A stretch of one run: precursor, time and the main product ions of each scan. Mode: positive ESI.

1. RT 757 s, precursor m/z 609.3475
#1 {609.339, 1000}
#2 {607.302, 75}
#3 {367.187, 39}
#4 {349.160, 40}
#5 {336.931, 76}
#6 {335.183, 45}
#7 {325.157, 34}
#8 {323.147, 62}
#9 {309.143, 41}
#10 {293.133, 53}
#11 {279.156, 39}
#12 {279.081, 36}
#13 {249.111, 49}
#14 {239.089, 35}
#15 {237.109, 67}
#16 {235.130, 63}
#17 {226.953, 118}
#18 {221.120, 60}
#19 {218.919, 83}
#20 {217.082, 34}
#21 {216.925, 56}
#22 {201.959, 86}
#23 {201.056, 39}
#24 {200.953, 585}
#25 {193.083, 65}
#26 {179.067, 48}
#27 {158.964, 153}
#28 {137.056, 75}
#29 {132.989, 73}
#30 {123.043, 125}
#31 {122.033, 40}
#32 {120.988, 40}
#33 {90.976, 113}
#34 {82.946, 43}
#35 {80.948, 58}
#36 {64.977, 47}

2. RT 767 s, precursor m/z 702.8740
#1 {701.335, 155}
#2 {700.618, 60}
#3 {700.407, 66}
#4 {699.633, 188}
#5 {699.579, 104}
#6 {699.357, 173}
#7 {567.244, 59}
#8 {483.271, 64}
#9 {433.194, 60}
#10 {431.916, 86}
#11 {430.913, 709}
#12 {404.909, 53}
#13 {363.936, 101}
#14 {362.928, 388}
#15 {325.161, 59}
#16 {298.977, 72}
#17 {294.947, 134}
#18 {293.148, 91}
#19 {281.144, 60}
#20 {237.113, 63}
#21 {227.957, 59}
#22 {226.952, 1000}
#23 {211.093, 62}
#24 {203.033, 60}
#25 {197.080, 53}
#26 {193.082, 97}
#27 {181.084, 63}
#28 {123.043, 67}

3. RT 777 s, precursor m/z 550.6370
#1 {393.153, 273}
#2 {351.186, 304}
#3 {311.146, 229}
#4 {298.348, 802}
#5 {295.155, 376}
#6 {265.103, 253}
#7 {251.125, 478}
#8 {237.113, 312}
#9 {235.129, 249}
#10 {234.121, 340}
#11 {226.951, 1000}
#12 {218.922, 541}
#13 {216.922, 609}
#14 {211.097, 292}
#15 {209.075, 225}
#16 {197.078, 415}
#17 {195.099, 300}
#18 {181.089, 241}
#19 {165.050, 269}
#20 {158.966, 360}
#21 {137.057, 775}
#22 {132.988, 308}
#23 {123.041, 522}
#24 {90.977, 245}
#25 {83.065, 225}
#26 {80.948, 356}
#27 {71.084, 360}

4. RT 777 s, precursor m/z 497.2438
#1 {495.261, 86}
#2 {495.190, 65}
#3 {407.204, 55}
#4 {397.795, 58}
#5 {367.170, 107}
#6 {336.797, 89}
#7 {311.143, 85}
#8 {309.163, 59}
#9 {295.150, 58}
#10 {267.121, 58}
#11 {265.112, 81}
#12 {253.104, 85}
#13 {251.092, 137}
#14 {237.106, 61}
#15 {226.951, 447}
#16 {223.095, 144}
#17 {209.079, 101}
#18 {195.143, 63}
#19 {193.082, 91}
#20 {181.084, 161}
#21 {163.071, 102}
#22 {159.969, 67}
#23 {158.964, 1000}
#24 {137.058, 160}
#25 {132.989, 60}
#26 {123.041, 265}
#27 {90.977, 765}
#28 {80.946, 78}

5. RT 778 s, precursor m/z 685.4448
#1 {685.436, 1000}
#2 {683.624, 101}
#3 {683.400, 28}
#4 {585.524, 21}
#5 {501.464, 25}
#6 {410.866, 36}
#7 {409.217, 24}
#8 {397.221, 22}
#9 {377.214, 22}
#10 {354.890, 31}
#11 {352.901, 67}
#12 {345.148, 23}
#13 {342.877, 22}
#14 {325.197, 27}
#15 {325.165, 26}
#16 {325.135, 24}
#17 {297.156, 25}
#18 {284.912, 36}
#19 {253.109, 64}
#20 {231.060, 22}
#21 {226.950, 137}
#22 {218.919, 61}
#23 {216.926, 184}
#24 {208.894, 25}
#25 {200.952, 68}
#26 {195.063, 28}
#27 {158.963, 48}
#28 {137.059, 25}
#29 {123.046, 31}
#30 {90.976, 35}
#31 {80.947, 34}

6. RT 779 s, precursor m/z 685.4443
#1 {683.635, 326}
#2 {683.342, 110}
#3 {618.321, 70}
#4 {410.869, 118}
#5 {393.139, 86}
#6 {379.172, 71}
#7 {369.193, 80}
#8 {367.170, 115}
#9 {352.902, 155}
#10 {347.153, 140}
#11 {344.865, 187}
#12 {326.915, 71}
#13 {309.162, 83}
#14 {309.136, 74}
#15 {295.119, 69}
#16 {259.132, 89}
#17 {251.126, 192}
#18 {237.107, 93}
#19 {226.952, 1000}
#20 {218.918, 228}
#21 {216.923, 974}
#22 {209.079, 106}
#23 {200.949, 98}
#24 {193.090, 85}
#25 {181.085, 120}
#26 {175.034, 85}
#27 {165.086, 87}
#28 {158.964, 220}
#29 {124.047, 103}
#30 {123.043, 140}
#31 {90.975, 200}

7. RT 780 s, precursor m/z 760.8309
#1 {758.378, 124}
#2 {757.627, 79}
#3 {437.175, 57}
#4 {430.903, 77}
#5 {422.883, 85}
#6 {420.887, 313}
#7 {362.918, 69}
#8 {362.275, 54}
#9 {354.890, 103}
#10 {352.899, 279}
#11 {326.905, 56}
#12 {311.148, 53}
#13 {309.164, 62}
#14 {288.950, 55}
#15 {285.008, 53}
#16 {251.127, 70}
#17 {239.089, 56}
#18 {237.112, 64}
#19 {227.958, 77}
#20 {226.951, 1000}
#21 {221.085, 52}
#22 {218.917, 94}
#23 {216.921, 305}
#24 {200.953, 242}
#25 {198.956, 64}
#26 {197.078, 58}
#27 {194.091, 75}
#28 {193.085, 57}
#29 {181.089, 90}
#30 {163.078, 63}
#31 {158.964, 308}
#32 {137.057, 70}
#33 {125.025, 57}
#34 {124.047, 64}
#35 {123.042, 131}
#36 {103.013, 67}

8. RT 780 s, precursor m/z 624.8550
#1 {623.295, 14}
#2 {623.030, 172}
#3 {622.028, 1000}
#4 {621.860, 19}
#5 {621.397, 12}
#6 {559.010, 23}
#7 {558.018, 41}
#8 {541.005, 17}
#9 {540.004, 68}
#10 {497.239, 10}
#11 {477.989, 30}
#12 {475.997, 12}
#13 {466.225, 12}
#14 {455.988, 21}
#15 {420.886, 19}
#16 {413.984, 28}
#17 {393.980, 19}
#18 {363.286, 12}
#19 {353.924, 10}
#20 {352.944, 11}
#21 {293.178, 11}
#22 {238.115, 20}
#23 {237.110, 33}
#24 {226.952, 134}
#25 {218.923, 24}
#26 {216.923, 76}
#27 {209.082, 14}
#28 {200.951, 13}
#29 {196.104, 11}
#30 {181.084, 18}
#31 {179.101, 12}
#32 {175.039, 16}
#33 {158.963, 55}
#34 {148.935, 10}
#35 {123.042, 38}
#36 {90.977, 51}

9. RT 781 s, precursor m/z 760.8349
#1 {757.656, 51}
#2 {757.384, 48}
#3 {488.875, 71}
#4 {452.838, 43}
#5 {430.927, 110}
#6 {423.884, 49}
#7 {422.879, 54}
#8 {421.898, 73}
#9 {420.884, 222}
#10 {419.205, 44}
#11 {362.923, 151}
#12 {354.889, 104}
#13 {352.898, 322}
#14 {311.139, 83}
#15 {294.941, 111}
#16 {284.909, 68}
#17 {268.971, 52}
#18 {251.125, 62}
#19 {237.112, 47}
#20 {226.952, 1000}
#21 {218.920, 147}
#22 {216.922, 285}
#23 {200.954, 82}
#24 {195.103, 50}
#25 {181.086, 56}
#26 {163.002, 50}
#27 {158.964, 162}
#28 {153.054, 65}
#29 {137.058, 60}
#30 {123.040, 99}
#31 {109.103, 65}
#32 {101.070, 83}

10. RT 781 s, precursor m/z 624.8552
#1 {623.301, 14}
#2 {623.031, 198}
#3 {622.029, 1000}
#4 {621.233, 13}
#5 {558.012, 19}
#6 {540.009, 93}
#7 {477.981, 44}
#8 {475.994, 16}
#9 {455.996, 18}
#10 {415.975, 29}
#11 {393.974, 12}
#12 {267.119, 11}
#13 {237.108, 15}
#14 {226.951, 150}
#15 {221.117, 16}
#16 {218.923, 21}
#17 {216.923, 63}
#18 {200.954, 28}
#19 {193.084, 12}
#20 {179.066, 12}
#21 {158.965, 46}
#22 {132.986, 13}
#23 {123.041, 31}
#24 {90.977, 14}
#25 {80.949, 11}
#26 {64.978, 11}

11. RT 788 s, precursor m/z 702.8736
#1 {498.899, 21}
#2 {430.912, 100}
#3 {429.203, 14}
#4 {369.190, 13}
#5 {368.889, 20}
#6 {367.169, 15}
#7 {362.927, 178}
#8 {336.925, 15}
#9 {327.137, 16}
#10 {310.925, 13}
#11 {306.934, 15}
#12 {294.940, 56}
#13 {245.116, 13}
#14 {228.956, 15}
#15 {227.954, 28}
#16 {226.952, 1000}
#17 {216.921, 25}
#18 {215.075, 15}
#19 {211.093, 19}
#20 {209.079, 16}
#21 {200.957, 24}
#22 {181.091, 15}
#23 {174.955, 14}
#24 {158.965, 144}
#25 {90.976, 30}

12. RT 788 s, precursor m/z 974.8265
#1 {761.593, 51}
#2 {708.825, 57}
#3 {702.854, 186}
#4 {634.879, 194}
#5 {632.810, 46}
#6 {630.810, 56}
#7 {572.851, 47}
#8 {566.884, 247}
#9 {504.867, 47}
#10 {498.900, 230}
#11 {436.860, 70}
#12 {431.915, 62}
#13 {430.914, 1000}
#14 {422.870, 47}
#15 {367.178, 58}
#16 {362.925, 565}
#17 {336.924, 93}
#18 {311.158, 46}
#19 {294.947, 64}
#20 {226.952, 581}
#21 {200.960, 49}
#22 {158.965, 323}
#23 {90.980, 121}

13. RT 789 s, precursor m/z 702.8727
#1 {498.900, 13}
#2 {498.836, 12}
#3 {430.914, 75}
#4 {378.920, 13}
#5 {363.928, 15}
#6 {362.926, 135}
#7 {362.852, 10}
#8 {294.940, 58}
#9 {292.904, 13}
#10 {237.118, 15}
#11 {227.956, 28}
#12 {226.953, 1000}
#13 {200.952, 22}
#14 {197.084, 13}
#15 {181.084, 11}
#16 {158.966, 155}
#17 {151.076, 17}
#18 {123.043, 13}
#19 {90.975, 24}

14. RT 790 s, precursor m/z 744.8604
#1 {742.397, 47}
#2 {741.365, 47}
#3 {676.865, 63}
#4 {608.877, 258}
#5 {540.886, 416}
#6 {473.905, 123}
#7 {472.901, 932}
#8 {430.918, 76}
#9 {404.914, 745}
#10 {362.936, 70}
#11 {352.895, 59}
#12 {336.927, 1000}
#13 {323.154, 47}
#14 {310.944, 65}
#15 {294.941, 67}
#16 {227.955, 65}
#17 {226.951, 515}
#18 {200.951, 389}
#19 {158.966, 154}
#20 {83.060, 297}

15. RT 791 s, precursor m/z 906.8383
#1 {905.018, 25}
#2 {770.860, 58}
#3 {744.851, 32}
#4 {702.862, 103}
#5 {635.871, 28}
#6 {634.873, 156}
#7 {608.866, 25}
#8 {567.886, 30}
#9 {566.884, 307}
#10 {566.818, 34}
#11 {558.859, 30}
#12 {499.898, 30}
#13 {498.902, 389}
#14 {472.908, 49}
#15 {442.890, 24}
#16 {436.869, 35}
#17 {431.914, 65}
#18 {430.913, 996}
#19 {430.869, 39}
#20 {363.936, 36}
#21 {362.927, 969}
#22 {336.925, 36}
#23 {298.974, 29}
#24 {294.939, 149}
#25 {242.940, 27}
#26 {227.956, 60}
#27 {226.952, 1000}
#28 {216.922, 24}
#29 {200.955, 31}
#30 {193.086, 28}
#31 {158.964, 143}
#32 {90.978, 77}

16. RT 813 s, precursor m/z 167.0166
#1 {130.968, 52}
#2 {112.959, 42}
#3 {111.933, 47}
#4 {100.957, 63}
#5 {84.960, 1000}
#6 {84.937, 127}
#7 {69.936, 45}
#8 {67.937, 120}

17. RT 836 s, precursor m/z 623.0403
#1 {623.031, 1000}
#2 {559.019, 45}
#3 {558.018, 264}
#4 {541.011, 109}
#5 {540.006, 970}
#6 {478.987, 45}
#7 {477.990, 267}
#8 {475.996, 148}
#9 {457.984, 54}
#10 {455.988, 142}
#11 {415.971, 106}
#12 {413.980, 92}
#13 {393.973, 162}
#14 {351.958, 67}
#15 {331.955, 87}
#16 {289.943, 39}
#17 {125.992, 40}

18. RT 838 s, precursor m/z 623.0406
#1 {558.017, 347}
#2 {541.007, 111}
#3 {540.007, 1000}
#4 {477.991, 302}
#5 {475.994, 241}
#6 {457.984, 58}
#7 {455.990, 128}
#8 {415.974, 103}
#9 {413.978, 123}
#10 {393.973, 139}
#11 {353.956, 59}
#12 {351.960, 66}
#13 {331.958, 81}
#14 {291.942, 42}
#15 {289.944, 56}

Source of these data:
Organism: Homo sapiens
MS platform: maXis
This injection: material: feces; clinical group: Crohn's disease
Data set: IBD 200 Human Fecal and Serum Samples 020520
